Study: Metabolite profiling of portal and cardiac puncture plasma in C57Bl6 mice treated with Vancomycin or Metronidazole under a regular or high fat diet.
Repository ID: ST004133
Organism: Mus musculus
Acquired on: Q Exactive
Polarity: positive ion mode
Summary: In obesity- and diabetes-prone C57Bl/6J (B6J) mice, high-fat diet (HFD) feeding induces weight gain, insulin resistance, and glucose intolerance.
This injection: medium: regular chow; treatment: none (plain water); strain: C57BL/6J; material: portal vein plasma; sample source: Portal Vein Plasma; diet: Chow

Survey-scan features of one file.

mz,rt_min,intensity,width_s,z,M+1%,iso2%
719.571,6.80,2.3e5,4,-,-,-
102.127,6.81,1.8e6,2,-,-,-
706.532,6.81,1.5e6,4,1,39,10
88.075,6.81,3.3e5,4,-,-,-
232.081,6.81,2.6e5,3,-,-,-
291.129,6.81,2.1e5,2,-,-,-
276.099,6.82,6.3e5,4,1,12,-
275.115,6.82,6.2e5,3,1,14,-
260.104,6.82,3.2e5,4,1,9,-
430.372,6.82,2.0e5,3,-,-,-
720.583,6.82,1.1e6,4,1,43,17
301.282,6.82,1.0e6,3,1,19,-
128.130,6.82,8.8e5,1,-,-,-
406.188,6.82,6.5e5,3,1,22,-
121.083,6.83,9.7e5,1,-,-,-
371.324,6.83,5.5e5,4,1,23,-
173.129,6.83,1.8e6,1,-,-,-
653.330,6.83,2.0e5,5,-,-,-
144.981,6.83,6.3e5,3,-,-,-
347.139,6.83,4.6e5,3,1,21,-
146.979,6.83,3.9e5,4,-,-,-
175.139,6.84,2.3e6,1,-,-,-
101.070,6.84,7.1e5,6,-,-,-
191.080,6.84,7.0e5,5,1,11,-
272.206,6.84,3.7e5,3,-,-,-
114.065,6.84,2.1e5,5,-,-,-
393.306,6.84,2.0e5,3,1,28,-
221.091,6.84,3.0e5,4,-,-,-
118.064,6.84,2.9e5,12,1,7,-
176.069,6.84,2.1e5,4,-,-,-
193.096,6.85,6.1e5,5,1,9,-
131.048,6.85,4.9e5,3,1,13,-
190.085,6.85,2.6e5,3,-,-,-
397.108,6.85,2.1e5,3,-,-,-
210.049,6.85,2.2e6,3,1,9,-
149.059,6.85,6.6e5,3,-,-,-
213.062,6.85,3.6e5,5,-,-,-
167.083,6.85,3.5e5,3,-,-,-
168.089,6.85,2.8e5,3,-,-,-
135.101,6.85,2.6e5,36,-,-,-
188.067,6.85,2.2e5,3,-,-,-
103.054,6.85,2.2e5,3,-,-,-
172.123,6.85,2.1e5,3,-,-,-
195.122,6.86,5.9e5,34,-,-,-
776.571,6.86,2.1e5,5,1,52,-
127.124,6.86,1.1e6,3,-,-,-
157.109,6.86,1.8e5,4,-,-,-
166.094,6.87,3.2e5,3,-,-,-
218.099,6.87,1.1e6,3,1,10,-
370.292,6.87,5.1e5,3,1,27,-
352.068,6.87,4.6e5,4,1,17,-
384.094,6.87,1.9e5,3,-,-,-
372.308,6.88,8.4e5,3,1,22,-
130.158,6.88,4.5e5,5,1,10,-
171.148,6.89,1.1e6,3,-,-,-
88.112,6.89,4.0e5,4,1,9,-
151.096,6.89,3.5e5,10,1,5,-
128.081,6.89,3.3e5,1,-,-,-
145.169,6.89,2.4e5,10,1,15,-
114.066,6.89,2.1e5,6,-,-,-
427.299,6.89,1.9e5,10,-,-,-
102.127,6.90,2.7e6,6,-,-,-
101.070,6.90,9.0e5,3,1,5,-
140.999,6.90,2.7e5,9,-,-,-
275.108,6.90,3.2e5,5,1,13,-
130.097,6.91,6.0e5,3,1,7,-
239.147,6.91,2.1e5,34,-,-,-
173.077,6.91,4.3e5,6,1,8,-
83.060,6.91,3.3e5,10,-,-,-
124.086,6.92,3.6e5,6,1,5,-
286.221,6.92,3.5e5,3,-,-,-
232.060,6.92,2.4e5,4,-,-,-
140.081,6.92,2.0e5,3,-,-,-
255.135,6.92,3.1e5,3,1,10,-
210.078,6.93,2.3e6,3,1,7,5
240.179,6.93,1.8e5,10,-,-,-
128.081,6.93,8.3e5,3,-,-,-
158.153,6.94,9.3e5,3,1,9,-
173.200,6.94,2.8e5,10,1,14,-
146.164,6.94,2.1e5,6,-,-,-
72.080,6.94,1.1e6,1,-,-,-
155.009,6.94,8.0e5,3,-,-,-
230.196,6.94,2.5e5,4,-,-,-
139.122,6.95,2.7e5,11,-,-,-
102.127,6.95,2.4e6,4,-,-,-
347.296,6.96,3.6e5,4,1,19,-
165.054,6.96,2.5e6,3,1,11,-
193.137,6.96,5.3e5,5,-,-,-
130.108,6.96,2.3e5,6,-,-,-
74.060,6.96,2.2e5,5,-,-,-
261.129,6.96,1.9e5,5,-,-,-
136.075,6.96,1.7e6,3,-,-,-
226.043,6.96,1.0e6,3,1,8,-
308.125,6.96,6.8e5,4,1,18,-
391.281,6.96,2.4e5,35,-,-,-
123.043,6.96,2.4e5,3,-,-,-
235.159,6.97,2.1e5,6,-,-,-
183.083,6.98,1.6e6,3,1,10,-
194.127,6.98,5.9e5,4,-,-,-
100.075,6.98,2.5e5,9,-,-,-
